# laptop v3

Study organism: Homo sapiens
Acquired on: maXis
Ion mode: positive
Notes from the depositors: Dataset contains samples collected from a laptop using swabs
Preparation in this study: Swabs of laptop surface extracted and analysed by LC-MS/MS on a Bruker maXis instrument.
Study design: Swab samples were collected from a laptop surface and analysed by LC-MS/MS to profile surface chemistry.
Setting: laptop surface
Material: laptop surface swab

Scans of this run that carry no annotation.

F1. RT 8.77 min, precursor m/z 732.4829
Strong, > 10 % | 698.4860 / 698.9849 / 699.4874 / 729.5322 / 699.9856 / 730.5293
Weak, ≤ 10 % | 697.9747 / 226.9510 / 688.4915 / 730.3718 / 684.1156 / 354.2368 / 627.5460 / 728.5187 / 158.9591 / 700.9993 / 661.9444 / 699.1296

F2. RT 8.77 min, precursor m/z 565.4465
Strong, > 10 % | 565.4428 / 563.4305 / 226.9567 / 158.9634
Weak, ≤ 10 % | 282.2672 / 227.0907 / 327.2379 / 303.7225 / 535.3773 / 562.3950 / 393.2954 / 90.9771 / 384.2580 / 563.3517 / 129.9868 / 108.0883 / 409.3286 / 365.1441

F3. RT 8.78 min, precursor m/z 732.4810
Strong, > 10 % | 698.4897 / 698.9927 / 699.4968
Weak, ≤ 10 % | 730.5317 / 729.9971 / 729.5264 / 697.4678 / 699.9938 / 362.9161 / 265.9602 / 728.5598 / 270.2451 / 243.9520 / 700.5019 / 713.5380 / 423.2649 / 729.4760 / 158.9661

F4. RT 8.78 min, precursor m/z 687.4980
Strong, > 10 % | 685.4381 / 685.5035 / 401.2302 / 684.4796 / 271.9189 / 173.1556 / 683.9609 / 403.2509 / 430.9122 / 683.4871 / 602.4334 / 185.1407 / 231.1928 / 684.9722 / 243.1810 / 485.3412 / 377.2293 / 429.2661

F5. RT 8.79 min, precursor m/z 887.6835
Strong, > 10 % | 887.6793 / 885.6401 / 226.9519
Weak, ≤ 10 % | 884.6314 / 629.3994 / 158.9634 / 771.5656 / 883.5957 / 271.9193 / 575.3586 / 164.9955 / 429.2724 / 631.4269 / 365.1228 / 630.3953 / 374.0322 / 417.2642 / 317.1689

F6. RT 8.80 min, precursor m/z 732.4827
Strong, > 10 % | 698.4880 / 698.9916 / 699.4931 / 699.9982
Weak, ≤ 10 % | 730.5308 / 700.4946 / 265.9596 / 445.2883 / 365.1408 / 362.9254 / 226.9527 / 729.5300 / 697.7710 / 729.6359 / 411.2737 / 698.9052 / 475.3055 / 687.4520

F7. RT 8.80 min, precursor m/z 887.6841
Strong, > 10 % | 887.6789 / 883.6514 / 884.6401 / 631.4193
Weak, ≤ 10 % | 581.4286 / 885.6448 / 403.2665 / 884.0059 / 232.9100 / 503.3459 / 883.4561 / 820.2112 / 416.2371 / 642.4197 / 632.4294 / 685.5015 / 633.4094 / 747.5348

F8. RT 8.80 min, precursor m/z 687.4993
Strong, > 10 % | 685.4336 / 685.5019 / 214.1569 / 683.9661 / 401.2293 / 684.4766 / 429.2643 / 173.1541 / 231.1929 / 684.9631 / 185.1361 / 243.1783 / 289.2415 / 683.4860 / 351.0523 / 445.3048 / 174.1544 / 159.1401

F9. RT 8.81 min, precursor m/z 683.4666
Strong, > 10 % | 683.4722 / 401.2321 / 681.5331 / 681.4800 / 402.2341 / 185.1362 / 214.1577 / 487.3346 / 399.2145 / 545.4094
Weak, ≤ 10 % | 311.2203 / 512.4567 / 681.1246 / 217.0808 / 373.2519 / 635.4029 / 403.2414 / 186.1328

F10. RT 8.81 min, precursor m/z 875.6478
Strong, > 10 % | 875.6473 / 873.6040 / 874.0994 / 843.5916 / 265.9627 / 226.9530 / 617.4599 / 844.5975 / 844.1041 / 871.6609 / 362.9289 / 872.6524 / 855.1213 / 616.4219 / 719.0272 / 844.1605 / 526.3833 / 156.0819

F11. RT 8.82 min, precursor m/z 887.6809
Strong, > 10 % | 887.6807
Weak, ≤ 10 % | 885.6678 / 233.0776 / 883.7281 / 129.9864 / 157.0995 / 362.9265 / 226.9523 / 643.4558 / 572.4233 / 805.5546 / 333.2034 / 408.1381 / 611.3778 / 573.3752 / 884.5778 / 186.1271 / 883.6102

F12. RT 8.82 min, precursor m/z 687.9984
Strong, > 10 % | 685.4342 / 685.5002 / 686.4747 / 684.4769 / 185.1319 / 652.9401 / 173.1509 / 226.9514 / 243.1784 / 311.2127 / 371.2456 / 683.9660 / 214.1535 / 601.4369 / 289.2352 / 402.2355 / 403.2434 / 429.2761

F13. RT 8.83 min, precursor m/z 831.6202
Strong, > 10 % | 831.6158 / 829.6000 / 226.9521 / 158.9634 / 129.9887 / 689.5078 / 195.0986 / 828.6080 / 827.6052 / 761.5733
Weak, ≤ 10 % | 265.9615 / 284.9841 / 786.5519 / 573.3452 / 573.3895 / 689.4653 / 371.2487 / 828.3915

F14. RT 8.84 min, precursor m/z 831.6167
Strong, > 10 % | 831.6172 / 226.9534 / 829.5981 / 572.3614 / 830.0982
Weak, ≤ 10 % | 545.3427 / 699.0033 / 828.6370 / 600.3709 / 339.2092 / 132.9897 / 571.3528 / 299.1894 / 482.3035 / 547.3525 / 275.1314 / 453.2589 / 560.4633

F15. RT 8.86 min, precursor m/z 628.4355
Strong, > 10 % | 628.4359 / 317.1755 / 625.4792 / 626.4811 / 610.4255 / 371.2531 / 319.2335 / 337.1285 / 468.3783 / 151.1162 / 158.9644 / 586.3914 / 195.1073 / 480.4274 / 626.0793 / 216.9638 / 575.4066
Weak, ≤ 10 % | 191.1005

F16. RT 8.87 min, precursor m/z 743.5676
Strong, > 10 % | 743.5643 / 741.5439 / 485.2859 / 265.9619 / 740.5894 / 698.4766 / 489.2844 / 198.9616 / 129.9864 / 197.9751 / 266.9694 / 226.9548 / 120.9884 / 337.1753 / 469.8245
Weak, ≤ 10 % | 698.9763 / 485.3600 / 725.1797

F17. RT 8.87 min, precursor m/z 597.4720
Strong, > 10 % | 597.4742 / 594.9202 / 226.9564 / 595.4123 / 595.9197 / 345.2137 / 343.2236 / 329.2550 / 163.1560
Weak, ≤ 10 % | 341.2233 / 344.2332 / 311.2888 / 205.1575 / 273.2014 / 595.5314 / 317.1967 / 564.3874 / 340.2091

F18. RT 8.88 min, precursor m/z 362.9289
Strong, > 10 % | 360.2383 / 158.9670 / 361.1937 / 226.9507 / 243.1385 / 155.9774 / 361.2455 / 129.9819 / 319.1938 / 270.7091 / 307.1068 / 344.1524 / 77.0700 / 185.8152 / 249.1440 / 349.1989 / 243.0938 / 188.9128

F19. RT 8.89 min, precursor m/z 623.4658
Strong, > 10 % | 623.4698 / 211.0947 / 212.0979 / 621.4857 / 621.4106 / 621.4646 / 341.2186 / 226.9547 / 590.4326 / 127.0670 / 467.3150 / 621.4536 / 621.5033 / 395.3595 / 283.1475 / 200.8538 / 193.1951 / 158.9676

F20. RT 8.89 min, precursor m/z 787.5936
Strong, > 10 % | 787.5897 / 531.3538 / 784.6108 / 785.5604 / 783.8530
Weak, ≤ 10 % | 226.9540 / 784.2061 / 784.5673 / 191.1050 / 756.5053 / 698.4819 / 784.8828 / 785.6520 / 529.3212 / 501.2694 / 663.9413 / 500.2716 / 698.9933

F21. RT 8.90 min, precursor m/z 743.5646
Strong, > 10 % | 743.5609 / 741.5312 / 226.9584 / 158.9685 / 487.3219 / 486.2906 / 459.2641 / 461.2350 / 740.5661 / 727.7310 / 741.4796 / 401.2376 / 107.0857 / 724.8318 / 161.1354 / 359.2211 / 129.1602 / 213.8610

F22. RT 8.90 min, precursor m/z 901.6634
Strong, > 10 % | 901.6654 / 226.9514 / 899.6664 / 265.9599 / 897.7288 / 362.9220 / 615.4156 / 543.3244 / 616.4402 / 898.6837 / 429.2570 / 613.2230
Weak, ≤ 10 % | 321.2470 / 647.4213 / 658.4343 / 877.8961 / 575.4007 / 266.9629

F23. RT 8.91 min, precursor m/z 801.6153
Strong, > 10 % | 798.5676 / 226.9482 / 799.5686 / 698.9899 / 799.0512 / 158.9616 / 797.6613 / 800.0851 / 798.6244 / 770.0317 / 797.5959 / 587.0358 / 205.0550 / 304.9770 / 774.9890 / 767.5464 / 284.9102 / 642.7365

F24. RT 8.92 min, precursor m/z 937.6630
Strong, > 10 % | 937.6677 / 226.9506 / 933.6927 / 362.9301 / 935.6754 / 129.9877 / 111.0377 / 304.9784 / 935.7222 / 866.5829 / 934.6968 / 629.4035 / 158.9684 / 551.4119 / 613.4062
Weak, ≤ 10 % | 478.3288 / 934.6553 / 933.6300

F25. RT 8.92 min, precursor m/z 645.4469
Strong, > 10 % | 645.4561 / 233.0743 / 333.1676 / 389.2280 / 265.9650 / 361.2371 / 643.4467 / 164.9203 / 407.2805 / 456.5415 / 365.1408 / 347.2216 / 196.1112 / 239.1272 / 234.0888 / 336.2746 / 390.2609 / 520.3240

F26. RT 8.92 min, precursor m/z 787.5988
Strong, > 10 % | 787.5911 / 785.5814 / 226.9550 / 501.2784 / 784.5507 / 784.2014 / 785.5485 / 503.2989 / 362.9285
Weak, ≤ 10 % | 531.3568 / 158.9653 / 336.2636 / 783.5549 / 211.8016 / 223.1244 / 783.8839 / 725.1756 / 765.0577

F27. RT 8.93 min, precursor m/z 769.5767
Strong, > 10 % | 769.5852 / 226.9523 / 158.9643 / 767.5941 / 698.9857 / 765.5289 / 362.9279 / 408.0463 / 513.3537 / 485.2944 / 487.3161 / 488.3001 / 702.5323 / 767.5298 / 265.9618 / 488.3400 / 759.9017 / 247.1115

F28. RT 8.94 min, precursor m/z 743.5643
Strong, > 10 % | 743.5643 / 741.5448 / 741.5123
Weak, ≤ 10 % | 485.2905 / 158.9626 / 740.4899 / 486.2971 / 740.6035 / 226.9514 / 401.9352 / 487.3100 / 722.4999 / 197.9725 / 739.6086 / 265.9633 / 124.9376 / 684.4186 / 690.0486

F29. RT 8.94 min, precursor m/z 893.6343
Strong, > 10 % | 893.6312 / 226.9551 / 158.9656 / 889.6595 / 891.6412 / 265.9585 / 611.3907 / 890.6564 / 891.1523 / 779.5633 / 683.0251 / 90.9581 / 291.9449 / 304.9732 / 309.1561 / 385.2445 / 417.2632 / 602.6966

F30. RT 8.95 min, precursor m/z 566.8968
Strong, > 10 % | 226.9547 / 564.8907 / 158.9679 / 564.3864 / 411.3545 / 362.9253 / 565.3865 / 563.4585 / 564.4595 / 249.1599 / 564.6099 / 135.8831 / 294.9474 / 221.0984 / 269.1575 / 499.3784 / 432.9540 / 533.4003
